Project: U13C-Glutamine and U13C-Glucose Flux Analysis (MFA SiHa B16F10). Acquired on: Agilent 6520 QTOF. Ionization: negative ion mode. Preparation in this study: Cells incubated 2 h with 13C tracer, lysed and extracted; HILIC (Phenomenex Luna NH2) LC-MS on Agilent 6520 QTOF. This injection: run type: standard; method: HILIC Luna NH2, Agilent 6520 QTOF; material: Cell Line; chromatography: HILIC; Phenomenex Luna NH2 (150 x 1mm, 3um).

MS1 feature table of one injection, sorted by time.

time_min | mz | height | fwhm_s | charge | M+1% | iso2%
19.13 | 177.042 | 2.1e3 | 51 | - | - | -
19.13 | 345.015 | 1.3e3 | 9 | - | - | -
19.13 | 418.250 | 1.2e3 | 49 | - | - | -
19.13 | 420.236 | 1.1e3 | 16 | - | - | -
19.13 | 432.839 | 9.3e2 | 8 | - | - | -
19.16 | 494.301 | 1.0e3 | 26 | - | - | -
19.16 | 276.884 | 9.6e2 | 18 | - | - | -
19.18 | 440.879 | 2.0e3 | 12 | - | - | -
19.18 | 489.296 | 1.3e3 | 37 | - | - | -
19.18 | 419.089 | 1.1e3 | 9 | - | - | -
19.20 | 133.016 | 1.1e3 | 8 | - | - | -
19.20 | 157.127 | 1.0e3 | 67 | - | - | -
19.21 | 459.311 | 1.4e3 | 123 | - | - | -
19.21 | 277.125 | 1.4e3 | 68 | - | - | -
19.23 | 382.900 | 1.6e3 | 28 | - | - | -
19.23 | 556.864 | 9.3e2 | 42 | - | - | -
19.25 | 167.982 | 9.3e2 | 19 | - | - | -
19.26 | 479.295 | 1.5e3 | 15 | - | - | -
19.28 | 228.945 | 1.1e3 | 17 | - | - | -
19.28 | 500.848 | 9.7e2 | 9 | - | - | -
19.30 | 138.935 | 2.1e3 | 21 | - | - | -
19.30 | 255.238 | 1.1e3 | 43 | - | - | -
19.31 | 211.081 | 1.6e3 | 20 | - | - | -
19.31 | 361.039 | 1.4e3 | 21 | - | - | -
19.31 | 255.236 | 1.4e3 | 35 | - | - | -
19.31 | 366.939 | 1.3e3 | 16 | - | - | -
19.33 | 402.910 | 1.5e3 | 19 | - | - | -
19.33 | 479.301 | 1.3e3 | 24 | - | - | -
19.33 | 202.059 | 9.4e2 | 44 | - | - | -
19.33 | 463.270 | 9.3e2 | 7 | - | - | -
19.36 | 449.001 | 1.3e3 | 24 | - | - | -
19.36 | 235.116 | 1.2e3 | 53 | - | - | -
19.38 | 485.992 | 2.3e3 | 20 | - | - | -
19.38 | 582.979 | 9.5e2 | 21 | - | - | -
19.40 | 346.059 | 1.7e3 | 16 | - | - | -
19.40 | 211.083 | 1.5e3 | 8 | - | - | -
19.40 | 491.304 | 1.4e3 | 23 | - | - | -
19.40 | 448.270 | 1.3e3 | 32 | - | - | -
19.40 | 408.013 | 1.2e3 | 18 | - | - | -
19.40 | 659.956 | 1.0e3 | 20 | - | - | -
19.41 | 158.931 | 1.5e3 | 13 | - | - | -
19.41 | 248.976 | 1.3e3 | 59 | - | - | -
19.43 | 196.909 | 1.9e3 | 32 | - | - | -
19.43 | 259.928 | 1.5e3 | 14 | - | - | -
19.43 | 519.851 | 1.1e3 | 27 | - | - | -
19.43 | 377.190 | 1.1e3 | 15 | - | - | -
19.45 | 252.929 | 1.2e3 | 25 | - | - | -
19.45 | 210.935 | 9.5e2 | 10 | - | - | -
19.46 | 458.830 | 1.6e3 | 15 | - | - | -
19.46 | 263.108 | 1.6e3 | 16 | - | - | -
19.46 | 291.108 | 1.1e3 | 7 | - | - | -
19.46 | 380.908 | 1.0e3 | 22 | - | - | -
19.48 | 289.064 | 1.2e3 | 21 | - | - | -
19.48 | 316.938 | 9.6e2 | 10 | - | - | -
19.48 | 353.143 | 9.4e2 | 11 | - | - | -
19.50 | 133.015 | 1.1e3 | 32 | - | - | -
19.50 | 558.067 | 1.1e3 | 72 | - | - | -
19.50 | 332.986 | 1.0e3 | 34 | - | - | -
19.51 | 354.860 | 2.2e3 | 54 | - | - | -
19.53 | 261.131 | 1.7e3 | 95 | - | - | -
19.53 | 449.291 | 1.7e3 | 81 | - | - | -
19.53 | 233.051 | 1.4e3 | 26 | - | - | -
19.53 | 437.295 | 1.0e3 | 30 | - | - | -
19.53 | 360.943 | 9.7e2 | 18 | - | - | -
19.55 | 413.878 | 2.1e3 | 19 | - | - | -
19.55 | 211.081 | 1.8e3 | 62 | - | - | -
19.56 | 357.000 | 2.1e3 | 24 | - | - | -
19.58 | 519.335 | 1.3e3 | 13 | - | - | -
19.58 | 377.193 | 1.2e3 | 43 | - | - | -
19.58 | 420.239 | 9.4e2 | 11 | - | - | -
19.60 | 475.305 | 2.0e3 | 89 | - | - | -
19.60 | 413.828 | 2.0e3 | 16 | - | - | -
19.60 | 320.165 | 1.2e3 | 29 | - | - | -
19.61 | 208.939 | 2.1e3 | 41 | - | - | -
19.61 | 390.968 | 1.7e3 | 131 | 1 | 33 | -
19.61 | 491.299 | 1.2e3 | 23 | - | - | -
19.61 | 476.302 | 1.1e3 | 63 | - | - | -
19.61 | 134.978 | 1.0e3 | 47 | - | - | -
19.63 | 186.978 | 2.2e3 | 50 | - | - | -
19.63 | 260.921 | 1.1e3 | 38 | - | - | -
19.65 | 433.289 | 1.6e3 | 34 | - | - | -
19.65 | 146.033 | 1.5e3 | 42 | - | - | -
19.65 | 448.266 | 1.2e3 | 133 | - | - | -
19.65 | 492.803 | 1.2e3 | 42 | - | - | -
19.66 | 285.103 | 2.3e3 | 17 | - | - | -
19.66 | 340.966 | 1.3e3 | 12 | - | - | -
19.66 | 417.272 | 1.1e3 | 17 | - | - | -
19.66 | 554.818 | 9.7e2 | 31 | - | - | -
19.68 | 331.003 | 2.1e3 | 7 | - | - | -
19.68 | 318.152 | 1.8e3 | 14 | - | - | -
19.68 | 296.086 | 9.7e2 | 38 | - | - | -
19.68 | 595.783 | 9.7e2 | 15 | - | - | -
19.70 | 447.277 | 1.6e3 | 149 | - | - | -
19.70 | 550.772 | 1.3e3 | 49 | - | - | -
19.71 | 434.976 | 2.1e3 | 48 | - | - | -
19.71 | 137.943 | 1.2e3 | 8 | - | - | -
19.71 | 363.209 | 1.2e3 | 36 | - | - | -
19.71 | 217.105 | 1.1e3 | 19 | - | - | -
19.71 | 956.973 | 9.9e2 | 76 | - | - | -
19.73 | 331.001 | 2.2e3 | 68 | - | - | -
